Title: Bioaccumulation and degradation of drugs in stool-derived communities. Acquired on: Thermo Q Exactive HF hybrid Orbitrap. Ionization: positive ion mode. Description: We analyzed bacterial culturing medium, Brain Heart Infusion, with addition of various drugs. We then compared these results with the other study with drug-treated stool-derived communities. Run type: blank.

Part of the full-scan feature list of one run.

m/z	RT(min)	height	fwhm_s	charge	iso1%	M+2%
184.091	0.80	1.4e5	2	-	-	-
702.141	0.80	1.3e5	4	-	-	-
348.030	0.80	1.2e5	7	-	-	-
80.025	0.80	1.0e5	72	-	-	-
278.160	0.80	9.8e4	5	-	-	-
279.046	0.80	9.5e4	5	-	-	-
125.096	0.80	5.6e4	3	-	-	-
445.088	0.81	4.1e5	5	1	21	-
319.074	0.81	2.8e5	5	-	-	-
464.133	0.81	2.7e5	4	-	-	-
277.080	0.81	2.5e5	5	-	-	-
468.164	0.81	1.3e5	2	-	-	-
311.185	0.81	7.8e4	7	-	-	-
100.040	0.81	7.1e4	5	-	-	-
218.102	0.81	6.7e4	4	-	-	-
564.058	0.81	2.7e5	5	-	-	-
423.978	0.81	2.5e5	7	-	-	-
421.111	0.81	2.0e5	4	-	-	-
242.284	0.81	1.9e5	8	-	-	-
278.048	0.81	1.9e5	5	-	-	-
196.159	0.81	1.8e5	3	-	-	-
214.078	0.81	1.6e5	10	-	-	-
237.056	0.81	1.5e5	6	-	-	-
329.176	0.81	1.5e5	7	-	-	-
230.248	0.81	1.2e5	8	-	-	-
122.091	0.81	1.2e5	2	-	-	-
218.212	0.81	8.8e4	13	-	-	-
140.071	0.81	7.4e4	6	-	-	-
328.064	0.81	6.9e4	3	-	-	-
274.274	0.82	3.0e5	6	-	-	-
288.290	0.82	2.3e5	3	-	-	-
385.074	0.82	1.7e5	5	-	-	-
424.978	0.82	1.4e5	6	-	-	-
105.070	0.82	9.6e4	45	-	-	-
668.961	0.82	9.5e4	5	-	-	-
299.057	0.82	8.0e4	4	-	-	-
163.991	0.82	7.8e4	5	-	-	-
254.161	0.82	7.7e4	4	-	-	-
182.294	0.82	7.5e4	7	-	-	-
186.185	0.82	7.0e4	3	-	-	-
242.011	0.83	4.3e5	11	-	-	-
502.882	0.83	3.7e5	7	-	-	-
384.947	0.83	1.8e5	8	-	-	-
316.020	0.83	1.3e5	4	-	-	-
415.945	0.83	1.2e5	7	-	-	-
278.196	0.83	1.1e5	6	-	-	-
200.192	0.83	9.0e4	21	-	-	-
215.139	0.83	8.6e4	6	-	-	-
251.047	0.83	8.1e4	4	-	-	-
122.121	0.83	8.0e4	3	-	-	-
100.510	0.83	7.9e4	5	-	-	-
183.009	0.83	7.3e4	4	-	-	-
82.066	0.83	7.1e4	6	-	-	-
99.014	0.83	2.0e5	2	-	-	-
202.159	0.83	1.0e5	6	-	-	-
132.074	0.83	9.2e4	10	-	-	-
183.681	0.83	7.6e4	6	-	-	-
219.174	0.84	1.8e5	11	-	-	-
212.118	0.84	1.3e5	8	-	-	-
709.515	0.84	1.2e5	26	-	-	-
108.081	0.84	1.1e5	13	-	-	-
69.070	0.84	1.0e5	43	-	-	-
155.118	0.84	9.9e4	23	-	-	-
169.097	0.84	8.9e4	23	-	-	-
396.293	0.84	8.6e4	9	-	-	-
96.081	0.84	6.5e4	3	-	-	-
178.123	0.85	1.6e5	5	-	-	-
400.845	0.85	1.2e5	12	-	-	-
219.157	0.85	8.7e4	3	-	-	-
111.522	0.85	7.8e4	4	-	-	-
87.092	0.85	6.5e4	3	-	-	-
130.159	0.86	5.1e5	9	-	-	-
387.941	0.86	1.7e5	9	-	-	-
314.850	0.86	1.2e5	3	-	-	-
318.793	0.86	1.2e5	13	-	-	-
364.798	0.86	9.7e4	7	-	-	-
245.129	0.86	8.5e4	21	-	-	-
155.992	0.86	6.8e4	3	-	-	-
415.212	0.86	6.4e4	10	-	-	-
215.980	0.86	6.3e4	5	-	-	-
181.134	0.86	5.7e4	4	-	-	-
359.819	0.86	4.3e5	13	-	-	-
142.962	0.86	3.6e5	7	-	-	-
214.101	0.86	1.7e5	5	-	-	-
255.006	0.86	1.6e5	4	-	-	-
152.107	0.86	1.1e5	16	-	-	-
336.803	0.86	1.0e5	5	-	-	-
209.154	0.86	8.3e4	2	-	-	-
144.989	0.86	7.6e4	5	-	-	-
101.108	0.86	6.1e4	4	-	-	-
405.825	0.87	1.9e5	15	-	-	-
180.102	0.87	1.6e5	4	-	-	-
208.108	0.87	1.2e5	30	-	-	-
610.625	0.87	1.1e5	26	-	-	-
163.965	0.87	9.2e4	5	-	-	-
214.109	0.87	9.1e4	4	-	-	-
239.149	0.87	8.2e4	5	-	-	-
304.902	0.87	8.1e4	4	-	-	-
141.102	0.87	8.0e4	11	-	-	-
143.962	0.87	7.2e4	2	-	-	-
294.207	0.87	6.9e4	4	-	-	-
103.055	0.87	6.5e4	5	-	-	-
159.031	0.87	5.5e4	3	-	-	-
99.014	0.88	2.2e5	4	-	-	-
182.942	0.88	1.7e5	5	-	-	-
98.060	0.88	1.5e5	68	-	-	-
300.921	0.88	1.2e5	5	-	-	-
214.034	0.88	9.5e4	3	-	-	-
196.222	0.88	8.8e4	5	-	-	-
371.316	0.88	7.8e4	11	-	-	-
82.228	0.88	5.4e4	3	-	-	-
124.076	0.88	3.8e5	8	-	-	-
115.123	0.88	2.9e5	36	-	-	-
290.269	0.88	7.3e4	4	-	-	-
208.169	0.88	6.3e4	4	-	-	-
160.969	0.88	5.7e4	3	-	-	-
103.956	0.89	4.0e5	17	-	-	-
311.033	0.89	1.0e5	8	-	-	-
331.896	0.89	9.8e4	5	-	-	-
277.860	0.89	8.6e4	29	-	-	-
81.045	0.89	5.9e4	2	-	-	-
313.929	0.90	1.2e5	21	-	-	-
478.823	0.90	1.1e5	10	-	-	-
133.061	0.90	1.1e5	8	-	-	-
357.824	0.90	9.8e4	9	-	-	-
262.165	0.90	9.2e4	8	-	-	-
126.077	0.90	8.1e4	13	-	-	-
140.991	0.90	7.7e4	4	-	-	-
132.130	0.90	7.5e4	43	-	-	-
134.106	0.90	6.4e4	9	-	-	-
224.128	0.90	1.6e5	6	-	-	-
171.993	0.90	1.0e5	13	-	-	-
155.994	0.90	9.1e4	3	-	-	-
200.972	0.90	8.7e4	20	-	-	-
168.123	0.90	8.6e4	31	-	-	-
464.723	0.90	8.2e4	5	-	-	-
124.094	0.90	5.6e4	3	-	-	-
190.098	0.90	5.2e4	4	-	-	-
138.055	0.90	5.0e4	3	-	-	-
505.749	0.91	1.1e5	10	-	-	-
176.144	0.91	6.9e4	4	-	-	-
181.123	0.91	5.5e4	5	-	-	-
193.143	0.92	1.7e5	72	-	-	-
178.975	0.92	1.3e5	10	-	-	-
216.095	0.92	1.2e5	9	-	-	-
409.821	0.92	9.4e4	21	-	-	-
536.165	0.92	8.3e4	4	-	-	-
318.908	0.92	8.2e4	5	-	-	-
186.185	0.92	7.3e4	5	-	-	-
244.264	0.92	5.1e4	3	-	-	-
168.066	0.93	2.1e5	12	-	-	-
214.102	0.93	1.8e5	5	-	-	-
121.084	0.93	9.9e4	24	-	-	-
109.102	0.93	8.5e4	14	-	-	-
235.154	0.93	8.0e4	8	-	-	-
182.962	0.93	7.9e4	5	-	-	-
164.107	0.93	7.6e4	4	-	-	-
231.144	0.93	7.5e4	4	-	-	-
141.928	0.93	5.9e4	3	-	-	-
199.996	0.93	1.2e5	11	-	-	-
330.931	0.93	1.0e5	32	-	-	-
203.139	0.93	7.8e4	3	-	-	-
282.911	0.93	6.0e4	3	-	-	-
355.876	0.94	3.2e5	29	-	-	-
77.039	0.94	1.2e5	8	-	-	-
404.816	0.94	8.5e4	7	-	-	-
282.279	0.94	7.6e4	10	-	-	-
316.891	0.94	6.5e4	4	-	-	-
160.965	0.95	4.6e5	20	-	-	-
182.970	0.95	8.3e4	6	-	-	-
333.931	0.95	8.2e4	3	-	-	-
137.071	0.95	7.4e4	10	-	-	-
102.109	0.95	6.8e4	22	-	-	-
102.124	0.95	5.4e4	5	-	-	-
193.959	0.95	4.7e4	2	-	-	-
196.121	0.96	8.0e4	10	-	-	-
267.172	0.96	7.8e4	8	-	-	-
101.079	0.97	1.1e5	33	-	-	-
259.148	0.97	8.7e4	3	-	-	-
159.149	0.97	8.6e4	14	-	-	-
214.105	0.97	8.4e4	2	-	-	-
197.167	0.97	7.7e4	16	-	-	-
184.133	0.97	7.1e4	5	-	-	-
141.066	0.97	6.9e4	8	-	-	-
199.144	0.97	6.8e4	3	-	-	-
260.150	0.97	6.5e4	4	-	-	-
114.967	0.97	4.9e4	3	-	-	-
136.112	0.97	1.2e5	3	-	-	-
593.598	0.97	9.8e4	32	-	-	-
438.379	0.97	7.4e4	4	-	-	-
89.071	0.97	7.1e4	3	-	-	-
358.202	0.97	6.8e4	13	-	-	-
224.989	0.97	6.4e4	4	-	-	-
198.177	0.98	1.9e5	20	-	-	-
214.078	0.98	1.6e5	11	-	-	-
154.086	0.98	1.1e5	8	-	-	-
214.149	0.98	9.3e4	3	-	-	-
153.102	0.98	8.9e4	13	-	-	-
102.147	0.98	7.3e4	15	-	-	-
139.075	0.98	6.6e4	5	-	-	-
